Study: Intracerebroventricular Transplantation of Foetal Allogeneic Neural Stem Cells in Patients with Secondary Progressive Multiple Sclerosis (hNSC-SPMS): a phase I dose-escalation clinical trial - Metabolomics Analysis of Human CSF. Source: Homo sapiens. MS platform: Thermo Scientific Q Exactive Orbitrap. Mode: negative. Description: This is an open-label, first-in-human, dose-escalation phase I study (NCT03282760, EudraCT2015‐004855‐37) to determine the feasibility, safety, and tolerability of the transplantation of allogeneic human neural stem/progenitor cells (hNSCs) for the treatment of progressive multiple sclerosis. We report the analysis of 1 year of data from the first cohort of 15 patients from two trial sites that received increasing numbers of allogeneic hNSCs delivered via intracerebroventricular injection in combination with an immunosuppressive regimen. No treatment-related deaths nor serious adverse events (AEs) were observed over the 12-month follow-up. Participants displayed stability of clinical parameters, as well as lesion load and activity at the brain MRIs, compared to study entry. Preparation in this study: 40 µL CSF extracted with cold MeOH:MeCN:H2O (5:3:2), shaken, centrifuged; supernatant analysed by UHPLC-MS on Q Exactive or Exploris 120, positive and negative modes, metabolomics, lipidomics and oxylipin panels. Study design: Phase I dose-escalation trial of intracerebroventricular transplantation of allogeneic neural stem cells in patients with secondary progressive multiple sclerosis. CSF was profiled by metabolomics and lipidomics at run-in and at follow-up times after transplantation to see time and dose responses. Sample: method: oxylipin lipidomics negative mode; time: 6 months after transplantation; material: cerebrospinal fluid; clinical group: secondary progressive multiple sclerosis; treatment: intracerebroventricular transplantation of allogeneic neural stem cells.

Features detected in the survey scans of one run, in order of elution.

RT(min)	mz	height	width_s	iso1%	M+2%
1.30	155.8924	2.6e4	60	-	-
1.30	114.0742	2.4e4	59	-	-
1.31	307.8562	3.1e4	42	-	-
1.31	199.0579	3.0e4	3	-	-
1.31	211.1085	3.0e4	49	-	-
1.31	131.0703	1.3e5	14	-	-
1.31	210.1245	3.6e4	60	-	-
1.31	213.9636	3.4e4	9	-	-
1.31	216.8536	2.4e4	21	-	-
1.31	256.1305	2.3e4	39	-	-
1.32	190.9279	1.3e5	60	-	-
1.32	186.1130	7.5e4	6	-	-
1.32	271.2283	2.2e4	12	-	-
1.33	206.9724	4.2e4	70	-	-
1.33	365.8884	2.5e4	24	-	-
1.33	215.1286	2.0e4	7	-	-
1.33	185.0272	4.6e4	6	-	-
1.34	213.1242	2.3e4	41	-	-
1.35	108.0442	6.7e4	67	-	-
1.35	183.1133	5.5e4	67	-	-
1.35	114.9351	4.2e4	62	-	-
1.35	207.1135	3.3e4	70	-	-
1.35	229.8742	2.4e4	17	-	-
1.35	118.0498	5.4e4	69	-	-
1.35	660.0011	2.3e4	13	-	-
1.35	177.1027	2.2e4	22	-	-
1.35	242.0555	2.1e4	4	-	-
1.36	124.0393	6.0e4	68	-	-
1.36	255.1352	3.2e4	65	-	-
1.36	123.9453	2.7e4	39	-	-
1.37	198.9360	2.6e4	56	-	-
1.37	221.1293	2.2e4	8	-	-
1.37	136.8932	3.5e4	3	-	-
1.37	150.0551	3.0e4	77	-	-
1.37	122.0237	2.0e4	17	-	-
1.38	222.1246	4.4e4	66	-	-
1.38	144.9584	3.9e4	76	-	-
1.38	231.9315	3.0e4	144	-	-
1.38	171.9461	2.0e4	3	-	-
1.38	134.9869	2.0e4	11	-	-
